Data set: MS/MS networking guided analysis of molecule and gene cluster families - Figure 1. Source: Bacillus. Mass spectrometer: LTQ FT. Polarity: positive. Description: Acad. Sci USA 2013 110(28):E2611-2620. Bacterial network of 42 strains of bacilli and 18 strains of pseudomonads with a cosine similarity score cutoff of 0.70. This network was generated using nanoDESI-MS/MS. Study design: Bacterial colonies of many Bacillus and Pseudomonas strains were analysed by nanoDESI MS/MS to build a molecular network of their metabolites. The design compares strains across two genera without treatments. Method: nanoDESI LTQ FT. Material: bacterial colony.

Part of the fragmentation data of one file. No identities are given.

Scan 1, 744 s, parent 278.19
187.1299		87
188.1552		41
188.9564		47
203.1740		38
204.2019		52
213.2126		93
231.0059		100
232.1690		119
233.1541		77
235.2725		65
249.2541		91
259.1873		999
260.2073		533
261.2343		92

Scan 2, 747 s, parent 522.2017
162.1497		183
179.0703		163
180.1786		999
402.1633		34
437.2434		49
477.2656		53
478.1453		40
503.3446		149
504.2933		131
505.2689		62
511.7905		32
512.4840		96
513.5596		83
514.5778		38

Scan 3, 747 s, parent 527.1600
203.1698		35
305.2077		50
347.1404		736
348.2332		125
355.3149		78
365.2117		999
366.1925		107
407.1941		101
437.1933		54
467.1936		633
468.2238		117
509.1980		458
510.2158		101
517.1187		44

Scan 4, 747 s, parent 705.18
362.2858		237
533.3900		481
543.2682		566
558.2010		228
572.3368		242
585.3046		275
589.3271		220
590.3248		237
645.2441		455
685.3254		526
686.3771		999
687.3729		696
688.3350		359
695.1031		204

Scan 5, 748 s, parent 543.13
200.0385		326
364.9565		234
371.4187		450
373.2556		533
422.2152		311
423.0764		319
454.3993		537
483.1244		305
524.2985		873
525.3420		999
526.3269		346
532.7848		293
533.5323		577
534.7192		256

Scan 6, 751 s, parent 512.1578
331.1541		175
349.2205		399
365.2930		166
374.1465		206
391.1180		871
392.1848		953
421.2048		176
451.1365		999
452.1024		646
467.3018		264
493.1859		949
494.2440		688
502.0453		478
502.8180		224

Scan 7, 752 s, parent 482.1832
319.3125		400
361.2010		141
408.1484		122
416.7364		125
421.2114		222
423.2674		207
424.1252		162
437.1880		279
451.2190		149
463.2170		999
464.2112		524
465.2464		227
472.1137		571
473.0871		310

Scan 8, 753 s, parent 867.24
523.5015		125
524.3729		225
641.4185		111
674.2406		105
695.8566		141
705.2139		545
706.3375		206
807.1949		999
808.1860		243
840.6083		107
847.6277		190
848.4631		487
849.3298		525
850.4480		541

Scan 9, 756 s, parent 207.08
122.9671		104
147.1010		137
162.1846		332
163.2013		58
165.0533		47
177.1465		61
188.0312		474
189.1108		999
190.0437		198
190.9312		79
198.1512		97
198.8790		79
200.1562		100
200.7773		186

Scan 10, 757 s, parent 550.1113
207.0038		999
208.0620		930
370.2133		57
429.1253		69
430.1577		232
490.1068		77
505.1440		61
514.3146		64
531.2318		221
532.3778		230
533.3306		91
540.0000		53
540.6579		139
541.5291		97

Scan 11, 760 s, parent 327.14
195.1876		150
211.2523		137
213.2062		128
229.1825		901
236.1926		130
267.0786		116
280.2534		198
282.1456		207
283.2444		212
308.1767		999
309.1441		492
310.1826		145
317.3772		519
320.2158		245

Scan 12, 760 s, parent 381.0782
202.0739		999
203.0690		616
234.9880		108
292.0378		162
294.1252		288
338.3174		112
346.1534		125
364.1257		429
365.1103		326
366.0391		204
367.2075		97
373.1198		424
374.0803		319
374.9052		105

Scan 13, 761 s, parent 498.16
351.1174		241
365.3430		264
366.3482		237
377.1464		244
378.1875		439
437.1360		341
438.0977		315
453.2099		212
454.3427		215
479.2228		936
480.1783		999
481.2036		241
488.5164		509
489.5925		222

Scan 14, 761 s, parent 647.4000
456.2933		423
478.3845		200
484.1928		200
500.2262		161
515.4338		162
527.3401		256
586.4654		168
588.1705		145
602.3206		280
603.3263		224
611.1945		190
628.3057		939
629.3582		999
630.4673		435

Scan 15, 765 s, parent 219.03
118.1134		39
129.1173		34
148.1740		780
150.0037		41
159.1886		64
172.1544		50
173.1668		156
175.0929		375
176.0897		45
184.2011		134
188.1244		33
200.1683		359
201.1401		999
202.2002		28

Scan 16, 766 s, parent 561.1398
340.4123		179
398.3102		215
414.2355		233
445.4024		158
471.2999		246
500.3139		254
501.1779		184
515.7188		232
532.5597		269
542.2476		999
543.2440		699
544.1294		687
551.0194		360
552.2300		160

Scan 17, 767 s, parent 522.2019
180.1451		520
181.0803		575
272.2336		188
353.1902		935
403.2134		161
433.3309		252
434.3270		179
462.9138		231
494.0812		251
505.2750		999
506.2433		683
507.2351		213
513.6659		216
514.6099		636

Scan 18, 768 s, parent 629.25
467.3121		110
513.4200		74
569.2247		184
578.9058		135
585.2769		83
598.3406		83
607.4552		81
610.2979		394
611.2849		203
612.4233		77
616.1589		428
617.0753		76
618.6809		246
621.9098		999

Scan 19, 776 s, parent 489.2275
357.3399		196
360.3080		165
362.0528		187
398.0369		198
428.2172		254
429.2209		217
444.1545		254
452.1553		190
453.4270		201
470.2617		983
471.2231		787
472.2271		274
479.1810		999
479.9701		480

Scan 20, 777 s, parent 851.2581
347.2101		103
365.2274		50
509.2669		291
527.2999		471
528.2252		55
629.2761		102
671.3149		382
672.4190		62
689.3064		999
690.3120		206
731.2317		84
791.2770		651
792.4084		152
833.3751		160

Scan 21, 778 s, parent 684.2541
537.2595		217
551.0743		165
555.4399		181
568.3653		199
609.3942		187
623.4441		165
639.2775		159
640.1412		205
641.2870		204
654.1503		196
665.3918		899
666.3934		999
667.3636		344
674.2370		196

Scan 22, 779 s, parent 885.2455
542.2622		204
543.2596		251
737.4662		133
738.3013		150
765.4310		155
839.5148		130
840.4421		206
841.2946		200
849.3622		131
865.5544		380
866.4073		702
867.4429		999
868.4750		397
869.5491		152

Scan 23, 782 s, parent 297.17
164.1396		222
168.1864		331
208.1170		277
226.2280		171
236.9106		719
251.1839		202
253.1820		158
278.2520		761
279.1492		679
280.1980		264
284.6892		271
287.2036		212
287.9296		849
290.8616		999

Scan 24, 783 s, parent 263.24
116.1071		102
118.0862		999
173.1689		393
174.1519		81
175.0948		668
199.1962		63
216.1689		63
217.2181		158
219.2076		103
244.2056		460
245.1741		345
246.2115		124
256.9926		206
257.7388		65

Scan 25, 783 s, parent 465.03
303.3770		121
349.1789		145
358.0324		215
406.2585		122
419.4674		150
434.2306		174
446.1737		511
447.2712		388
449.4042		178
451.5410		237
453.6591		522
455.1444		576
456.2743		999
458.0584		734

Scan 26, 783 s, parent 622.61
435.4094		149
459.2066		156
492.4140		188
493.3195		175
506.3361		232
551.2778		137
562.0822		179
577.2280		266
603.3749		999
604.2811		559
605.2439		372
606.2876		200
610.0588		191
612.6281		352

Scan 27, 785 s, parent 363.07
200.0662		107
234.1122		63
251.2731		67
272.2164		367
273.2123		87
281.2493		999
302.1189		80
319.2084		67
332.1748		158
344.2218		295
345.2331		200
346.3088		93
353.1084		330
353.7385		180

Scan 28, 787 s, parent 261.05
84.0690		124
129.1166		399
130.1295		102
172.0735		133
173.1931		416
199.2032		73
201.2261		80
214.0450		157
215.0870		107
242.1494		999
243.1613		950
244.2080		372
249.1059		67
255.2505		88

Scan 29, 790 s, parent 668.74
521.2982		195
538.1310		219
539.3744		195
552.3710		188
596.2701		199
607.2648		217
609.4070		238
623.2682		251
624.3306		181
649.3076		999
650.2715		754
651.2004		438
652.0260		224
658.5376		229

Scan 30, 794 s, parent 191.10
123.0193		210
127.0889		70
129.0470		43
130.0953		89
145.1119		76
146.1867		280
150.1108		42
163.1868		56
170.0334		72
172.1287		310
173.0861		999
174.1355		404
175.0023		83
182.1031		165

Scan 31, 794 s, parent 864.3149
521.1873		202
717.2641		222
731.3082		160
744.4980		162
748.3610		160
803.3198		154
819.4440		307
820.4543		320
821.3671		154
832.5736		177
845.4041		906
846.4673		999
847.3845		592
854.2605		194

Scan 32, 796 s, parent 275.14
155.9994		310
157.0724		350
158.1580		192
175.1826		200
186.0711		255
215.2335		141
229.1690		393
230.2569		178
231.1738		160
238.2512		160
256.1884		919
257.1494		745
258.2592		183
265.3154		999

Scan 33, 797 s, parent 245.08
157.1848		122
171.1562		108
176.1795		73
184.2022		95
185.1387		212
186.1522		89
199.1074		550
200.0544		116
200.9949		92
209.0010		140
226.2368		558
227.1922		999
228.2065		291
229.2038		370

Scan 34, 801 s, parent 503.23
356.2553		209
371.1895		232
389.3177		133
438.4709		146
445.1176		179
446.0138		253
458.3442		148
466.2981		144
467.3842		145
484.3122		999
485.3352		899
486.3930		446
493.2065		400
494.0638		782

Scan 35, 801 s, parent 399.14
250.1221		999
265.1613		240
268.3358		69
286.2715		190
298.1357		458
308.2542		109
309.2885		66
339.2370		62
380.1947		270
381.1544		415
382.0843		329
389.1563		206
390.0513		245
390.8351		76

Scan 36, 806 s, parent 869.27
527.3329		520
647.3403		250
706.2589		311
707.4204		247
722.7762		167
754.5680		171
778.8976		190
807.4926		156
808.3090		438
809.3181		229
849.7043		373
850.5032		478
851.4460		999
852.4021		238

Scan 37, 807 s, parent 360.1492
129.0385		179
197.2225		134
228.1404		204
245.2063		220
246.1658		141
271.2491		318
324.0494		140
324.9818		265
341.2371		999
342.3564		626
343.2263		262
350.1780		839
350.9419		600
352.2500		149

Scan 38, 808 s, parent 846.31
503.1050		214
504.2077		211
698.2719		231
699.1714		212
727.1840		195
730.3744		150
731.4247		207
801.4913		264
802.4403		158
803.3894		192
826.3855		153
827.4805		679
828.4259		999
829.4542		423

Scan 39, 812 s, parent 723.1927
381.1241		193
382.1128		550
383.1489		238
578.3205		190
596.2871		155
609.3459		284
610.3959		187
663.4492		198
680.3578		214
681.3182		230
705.7966		158
706.4197		758
707.4191		999
708.3502		433

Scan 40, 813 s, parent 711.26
564.4740		399
591.2195		470
592.2736		428
620.3734		304
621.3287		288
651.3027		295
652.2977		337
666.4279		490
667.3223		361
691.6874		291
692.4397		999
693.4468		916
694.3637		387
701.3962		357

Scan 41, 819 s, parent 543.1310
365.2552		415
373.4447		163
397.2805		241
398.2059		200
413.2340		160
416.3110		183
417.3480		165
430.4868		237
500.3563		259
526.3126		860
527.2970		999
528.2891		364
535.2466		612
536.2296		426

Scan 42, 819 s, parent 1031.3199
527.1649		282
688.2916		116
770.3477		117
831.2145		129
850.2797		155
866.9651		124
868.2169		401
869.1599		255
970.3708		999
971.3138		435
986.4167		150
1001.0208		143
1012.1403		306
1013.3811		411

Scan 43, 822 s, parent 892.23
549.0594		478
648.3900		208
689.3052		292
705.2305		268
726.7960		246
731.2220		357
776.5583		194
831.4146		269
833.4283		223
848.2736		328
872.3918		477
873.3899		859
874.4183		999
875.4093		568

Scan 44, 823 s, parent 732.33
389.2119		199
569.2980		276
570.1071		187
584.4382		170
586.4894		169
613.2110		271
671.3518		300
688.3854		228
689.2731		275
697.5968		163
713.4230		346
714.4083		999
715.3267		740
716.5084		163

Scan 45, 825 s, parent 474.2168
345.3559		219
384.2885		150
416.0812		165
417.1329		150
430.3290		135
437.2798		146
438.2189		175
451.5472		145
455.3296		999
456.1797		763
457.2934		232
463.9878		152
464.7575		758
465.5357		289

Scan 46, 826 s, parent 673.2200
479.3111		220
509.3329		592
510.2216		746
525.3209		250
527.2644		212
552.0474		264
599.5029		205
630.2720		209
637.3903		232
654.2954		879
655.2821		999
656.1252		755
657.0635		232
662.9113		384

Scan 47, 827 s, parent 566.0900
394.9282		191
445.3096		271
475.5199		233
493.4402		262
494.5187		299
498.7599		188
504.9204		472
506.0489		377
535.4857		202
547.2257		722
548.2068		693
549.1708		379
554.5347		303
555.9486		999

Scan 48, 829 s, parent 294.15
203.1029		597
205.0687		241
225.0373		266
233.0742		209
247.0501		478
248.1191		238
249.0309		325
265.1162		174
275.0906		999
276.0566		306
277.1041		316
280.3337		203
287.1664		427
287.8586		227

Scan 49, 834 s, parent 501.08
365.2049		495
380.3557		218
381.2374		333
411.0536		202
432.0312		267
433.0693		323
440.1141		250
453.9770		217
455.0242		288
457.2881		177
482.2036		678
483.2513		999
491.0858		566
492.1096		813

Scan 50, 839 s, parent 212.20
81.1101		35
121.0980		57
141.1196		62
151.1697		31
153.1772		34
165.1814		31
166.2128		71
169.1146		51
170.1540		109
171.1395		38
175.2139		305
193.1311		999
194.1319		541
195.0934		739

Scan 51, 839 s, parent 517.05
370.2960		130
388.1240		158
404.1869		333
405.1281		999
431.9959		144
443.1957		124
447.9923		456
449.0813		219
470.0132		341
498.3593		431
499.2841		305
500.1715		124
506.9517		151
507.5955		127

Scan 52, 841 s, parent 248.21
113.0591		21
114.0854		22
131.1609		999
159.0559		50
189.1743		21
201.1477		206
202.1204		26
229.1928		123
230.2424		79
231.2573		28

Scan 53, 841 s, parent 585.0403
437.2301		447
456.2314		291
472.2087		250
499.9451		267
516.0004		565
516.9579		440
525.0738		251
526.3813		378
527.2939		886
537.9675		325
539.0034		293
566.1720		886
567.2509		999
575.0656		342

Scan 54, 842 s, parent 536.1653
192.0387		912
193.1378		778
382.2346		260
383.0967		224
415.1422		283
423.2660		257
451.0294		447
466.9973		782
468.0493		240
516.5634		230
517.1968		999
518.1232		699
519.0752		258
526.0916		427

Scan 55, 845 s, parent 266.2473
121.1256		276
122.0836		700
144.1908		425
149.1487		736
161.1667		365
175.0879		590
205.0457		490
206.0237		307
219.0660		598
220.1289		286
229.9151		665
247.1852		821
248.1386		999
249.1150		897

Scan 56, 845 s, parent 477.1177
207.0313		203
267.0860		117
365.1824		999
387.1095		200
408.0483		115
409.0974		126
419.1003		55
430.0274		76
431.0326		62
458.2061		143
459.2892		282
467.1230		114
467.7839		55
468.4845		57

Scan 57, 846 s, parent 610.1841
420.3647		263
489.0251		332
497.0435		387
519.1207		384
524.9606		287
541.0679		575
562.9886		505
565.2233		262
566.0601		272
590.7725		331
591.4250		999
592.3121		695
593.1631		416
600.5776		683

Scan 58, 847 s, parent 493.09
150.1001		500
356.0063		248
380.2533		252
382.2474		232
402.1532		223
423.9966		524
424.8996		252
426.3519		226
446.1285		302
474.1208		999
475.1966		515
476.0164		207
483.1879		896
484.0171		220

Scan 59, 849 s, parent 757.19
589.2018		364
594.9589		310
627.9818		442
671.5906		300
672.9668		314
688.1133		583
689.1053		513
692.7939		311
696.2980		447
710.3660		533
712.1716		367
738.3354		405
739.3564		999
740.2932		649

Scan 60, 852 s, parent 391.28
149.0722		885
172.1829		366
173.1992		470
190.2287		585
191.1884		307
279.1900		295
319.2273		524
322.9568		300
345.1361		272
355.3096		312
372.2435		885
373.2089		999
374.1056		751
381.9178		371

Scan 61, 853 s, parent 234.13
110.1011		528
117.0989		288
164.9911		232
166.1122		914
173.1635		257
187.1593		296
188.1976		216
190.0834		246
207.2629		485
215.1447		818
216.1208		999
217.2161		539
227.8759		212
228.8452		277

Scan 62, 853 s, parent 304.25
175.1861		196
214.0647		305
215.0783		177
244.1337		145
245.2054		444
258.2568		130
259.1815		132
260.1985		222
268.1788		141
285.1004		999
286.1237		867
287.1078		753
288.3001		131
298.1171		252

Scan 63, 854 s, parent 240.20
111.0674		260
123.1031		162
153.0792		164
163.1611		167
179.1487		175
181.0768		176
193.0089		417
194.1396		648
195.1621		879
210.2443		297
221.0636		999
222.1371		942
223.1301		716
231.7732		299

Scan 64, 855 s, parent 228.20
145.0282		66
159.0742		191
169.1649		139
174.2034		93
175.1863		322
183.2262		315
184.1519		111
186.1876		72
193.2083		457
209.1854		490
210.1371		584
211.1546		999
218.2546		491
219.2030		257

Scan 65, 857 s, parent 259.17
123.0519		948
129.1454		311
140.1208		688
141.1186		586
191.1024		999
195.1662		115
199.2305		150
213.1853		357
222.1758		176
240.1591		850
241.1616		807
242.1943		346
250.2237		275
253.0403		219

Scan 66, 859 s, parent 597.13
405.0977		603
444.2653		269
444.9918		318
453.1933		336
469.1195		368
512.0017		753
512.9255		714
513.8637		398
528.0226		452
529.0131		371
552.0284		441
578.2301		999
579.2277		760
580.1182		351

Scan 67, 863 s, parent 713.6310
488.2660		288
489.1858		284
490.0911		356
505.1337		328
506.0337		478
527.1039		381
597.3751		198
628.1537		244
629.0957		203
638.0546		276
668.1539		307
694.2759		999
695.2883		560
696.3014		366

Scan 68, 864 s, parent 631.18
246.1354		214
262.0934		219
422.9935		454
424.0228		263
425.2320		198
439.0887		430
446.1331		237
447.1566		241
502.3525		226
586.2755		245
587.2257		289
612.1796		999
613.1729		638
614.3007		403

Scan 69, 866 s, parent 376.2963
156.1633		44
207.1541		77
223.1541		61
229.2222		39
230.0784		999
246.0865		102
248.0235		80
258.1691		564
259.2144		46
290.9396		49
291.9904		68
357.3181		153
358.2146		115
359.1383		114

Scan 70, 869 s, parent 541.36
262.1444		191
378.2755		362
393.1776		439
394.0917		308
412.2086		281
413.2295		168
420.1153		265
423.1968		275
455.8727		161
496.2517		220
522.2802		999
523.2435		952
524.1908		334
531.1438		229

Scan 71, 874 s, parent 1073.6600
731.7009		68
757.5591		207
758.6351		67
829.5626		999
830.6355		460
960.6202		414
961.7169		204
1001.8063		110
1002.7415		66
1045.5901		84
1046.6072		64
1055.7584		68
1056.6770		175
1057.7107		86

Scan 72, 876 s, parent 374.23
166.0461		133
213.0831		131
243.1341		156
246.0970		999
255.1598		116
256.1917		698
257.2304		149
261.8810		484
271.1604		128
329.1779		476
330.1874		122
355.1796		736
356.2107		445
357.1453		228

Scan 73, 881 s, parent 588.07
246.0426		550
402.2007		145
403.9498		180
417.4805		183
419.2370		176
431.1471		133
458.1079		205
459.2493		214
527.0553		131
527.9828		235
544.1235		202
569.1959		784
570.2568		999
571.0804		442

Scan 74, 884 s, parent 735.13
392.1450		308
550.1785		268
572.1139		239
587.2903		225
606.3119		235
614.0629		229
617.1748		330
618.1265		296
659.9313		306
690.5375		297
691.4697		255
716.4545		757
717.4139		999
718.4135		299

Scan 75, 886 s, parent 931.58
588.1117		327
589.2033		399
661.3844		934
689.4938		382
813.0909		308
814.0747		366
815.1350		333
816.5468		383
886.7899		471
912.3568		999
913.4250		972
914.2794		928
915.4706		323
921.8025		467

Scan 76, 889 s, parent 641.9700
434.1693		416
450.2094		248
456.2094		499
472.0784		420
494.3186		352
512.3796		320
513.4020		242
525.3131		307
527.4016		360
551.6713		251
622.5525		610
623.3627		999
624.2339		726
625.1115		348

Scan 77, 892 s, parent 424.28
156.0792		588
237.1683		999
262.0906		650
264.0095		346
265.2145		251
266.3087		497
306.2610		281
310.2345		289
335.1126		320
339.2472		249
405.2544		592
406.2088		811
407.1622		443
414.9099		298

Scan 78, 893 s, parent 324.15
140.0810		181
156.1064		999
194.0988		92
195.1153		82
208.0506		222
209.1531		120
224.0219		151
234.1857		88
279.1147		76
281.1396		352
305.1516		418
306.1355		573
307.1161		344
314.0562		83

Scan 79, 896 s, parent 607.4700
224.1180		262
415.1717		242
416.1789		177
421.0866		424
423.2322		183
437.0368		519
459.1776		205
477.2453		158
491.2897		201
562.4749		274
588.2130		919
589.1627		999
590.1909		470
600.2372		198

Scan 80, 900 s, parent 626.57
383.1530		116
508.3935		116
542.0035		169
578.7075		193
580.1418		115
581.4883		119
607.3379		401
608.3442		395
609.3165		327
610.3300		139
612.3835		181
615.8187		999
617.5319		116
618.3595		409

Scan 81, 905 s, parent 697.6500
475.1750		371
488.1026		332
489.2475		505
490.1512		423
510.9790		348
527.0356		625
549.6764		415
568.1724		291
596.4900		277
607.1672		416
652.3600		412
678.2612		999
679.2592		954
680.1659		552

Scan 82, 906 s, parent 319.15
204.1594		233
228.1167		210
229.2054		293
230.1870		356
246.0880		152
259.1901		280
261.1633		179
275.3016		119
282.1090		124
283.1660		108
300.1228		999
301.1503		866
302.2117		182
303.2955		175

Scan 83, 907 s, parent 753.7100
567.3334		167
606.1573		258
607.1893		191
624.3745		185
625.2574		240
635.3184		201
639.2922		168
708.3572		251
709.3846		310
710.4534		293
734.3584		591
735.3389		999
736.3105		976
737.3206		288

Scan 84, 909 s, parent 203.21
82.0408		397
83.0751		599
88.1005		110
106.0578		101
112.0508		533
113.0807		241
118.0877		661
143.1900		436
156.0299		175
158.1614		999
174.0753		96
175.1272		125
184.1228		384
185.1940		589

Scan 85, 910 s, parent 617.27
431.0677		681
431.9964		232
433.0763		233
469.0243		199
470.3127		206
487.1237		178
488.2006		135
501.5000		154
527.0274		160
572.2548		135
598.1919		999
599.2117		681
600.1648		372
607.1605		222

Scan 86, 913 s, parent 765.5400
423.0559		170
608.1840		148
618.1453		182
619.2025		146
636.3427		202
637.9213		186
647.1411		242
648.2929		240
650.2782		182
720.4160		163
721.3788		206
746.2631		508
747.2643		999
748.2919		486

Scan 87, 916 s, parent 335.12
118.0635		202
206.0715		434
208.0914		108
217.2147		961
244.1495		301
245.1441		160
246.1203		195
261.8455		256
263.1737		116
290.1801		116
291.1262		114
316.1509		468
317.1602		999
318.0956		152

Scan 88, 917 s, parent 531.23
376.2815		200
392.1050		324
402.2627		212
410.1962		220
413.2452		236
415.1419		254
416.1937		182
470.1615		259
486.2237		220
512.2661		999
513.2492		948
514.2629		206
521.1559		401
521.9503		176

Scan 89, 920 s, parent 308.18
140.0845		324
175.1460		389
192.0990		381
217.0981		300
234.1217		171
247.2172		193
263.1389		221
265.2185		627
272.2576		292
277.0145		339
289.1375		952
290.1931		999
291.2048		796
298.8719		162

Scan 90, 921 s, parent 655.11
262.0217		251
431.1227		268
447.0304		248
469.1579		999
470.2381		171
471.1404		180
526.4422		150
527.4446		129
541.4202		127
610.3322		174
612.1250		118
636.2920		511
637.2990		509
638.2379		139

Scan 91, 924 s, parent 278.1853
150.0925		111
186.0589		74
187.1252		225
189.0165		55
206.0434		60
209.1181		72
231.2645		67
232.2151		106
233.2115		78
235.1297		123
249.2558		80
259.1801		656
260.2203		999
261.1820		402
